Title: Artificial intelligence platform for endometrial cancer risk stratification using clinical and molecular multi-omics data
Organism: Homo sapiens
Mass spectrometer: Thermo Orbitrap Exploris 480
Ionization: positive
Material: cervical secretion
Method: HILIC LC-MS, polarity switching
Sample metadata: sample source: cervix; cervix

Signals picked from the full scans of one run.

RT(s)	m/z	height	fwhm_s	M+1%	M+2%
32	421.317	2.9e8	3	27	4
32	393.286	2.1e8	3	25	3
32	292.202	2.2e7	3	-	-
32	280.250	1.7e7	3	-	-
32	394.270	1.5e7	3	16	-
32	445.212	1.2e7	2	-	-
32	247.242	1.0e7	3	-	-
32	485.289	1.0e7	3	-	-
32	576.498	8.4e6	7	28	-
32	378.337	8.0e6	3	-	-
32	302.186	7.9e6	3	-	-
32	275.176	7.2e6	3	-	-
32	336.326	6.8e6	3	-	-
32	354.337	6.3e6	3	-	-
32	577.529	6.2e6	4	-	-
32	293.186	5.7e6	3	-	-
32	406.368	5.2e6	3	36	-
32	358.248	4.7e6	3	-	-
32	420.383	4.5e6	3	-	-
33	256.264	5.6e7	4	20	-
33	449.348	4.7e7	5	24	6
33	265.253	1.7e7	4	-	-
33	560.503	1.2e7	4	44	-
33	335.294	8.5e6	3	-	-
33	353.325	5.6e6	4	-	-
33	616.490	4.2e6	4	-	-
33	298.274	1.5e8	3	20	2
33	339.300	1.1e8	3	23	-
33	295.261	1.6e7	3	-	-
33	281.247	1.4e7	3	-	-
33	156.138	1.1e7	5	-	-
33	452.393	1.1e7	3	-	-
33	334.214	1.0e7	3	-	-
33	299.259	1.0e7	3	-	-
33	253.253	9.9e6	3	-	-
33	324.289	9.5e6	3	-	-
33	198.185	6.8e6	5	-	-
33	297.290	6.1e6	3	-	-
33	147.117	4.7e6	6	-	-
33	578.512	4.6e6	3	-	-
33	377.326	4.5e6	3	-	-
33	139.112	4.3e6	11	-	-
33	363.310	4.1e6	4	-	-
33	181.159	3.8e6	6	-	-
33	375.337	3.8e6	3	-	-
33	307.263	3.7e6	3	-	-
34	296.258	9.5e8	3	21	2
34	279.232	3.1e8	3	20	2
34	294.243	1.4e8	7	19	-
34	277.216	7.0e7	9	17	-
34	261.222	6.7e7	5	18	-
34	251.237	5.1e7	3	20	-
34	233.227	4.5e7	3	15	-
34	318.240	3.6e7	3	20	-
34	243.211	2.3e7	3	15	-
34	438.378	2.1e7	3	26	-
34	95.086	1.9e7	6	-	-
34	109.101	1.8e7	7	-	-
34	81.070	1.7e7	3	-	-
34	169.122	1.6e7	3	-	-
34	270.243	1.6e7	3	15	-
34	91.054	1.5e7	6	-	-
34	183.138	1.5e7	3	-	-
34	135.117	1.2e7	4	-	-
34	424.363	1.2e7	2	-	-
34	341.317	1.2e7	3	22	-
34	118.065	1.1e7	5	-	-
34	121.101	9.7e6	6	-	-
34	133.065	9.2e6	5	-	-
34	179.143	7.8e6	5	-	-
34	421.352	7.1e6	3	-	-
34	105.070	7.0e6	9	-	-
34	239.149	6.9e6	3	-	-
34	93.070	6.7e6	7	-	-
34	153.127	6.4e6	3	-	-
34	200.201	6.3e6	3	-	-
34	149.132	5.7e6	5	-	-
34	407.337	5.6e6	3	-	-
34	123.117	5.5e6	7	-	-
34	268.264	4.8e6	5	-	-
34	163.148	4.5e6	6	-	-
34	79.054	4.4e6	5	-	-
34	133.101	4.4e6	11	-	-
34	316.225	4.0e6	3	-	-
34	137.096	3.6e6	9	-	-
35	415.211	3.3e8	4	26	4
35	119.086	5.9e7	3	10	-
35	460.269	3.6e7	3	27	-
35	312.253	2.8e7	6	19	-
35	496.420	1.9e7	3	32	-
35	295.227	1.7e7	3	20	-
35	453.167	1.6e7	3	26	-
35	432.238	1.3e7	3	-	-
35	272.259	1.2e7	3	-	-
35	135.080	1.2e7	4	-	-
35	281.139	1.2e7	3	-	-
35	437.193	1.2e7	3	-	-
35	502.374	9.4e6	3	26	-
35	107.086	8.7e6	7	-	-
35	249.222	6.6e6	4	-	-
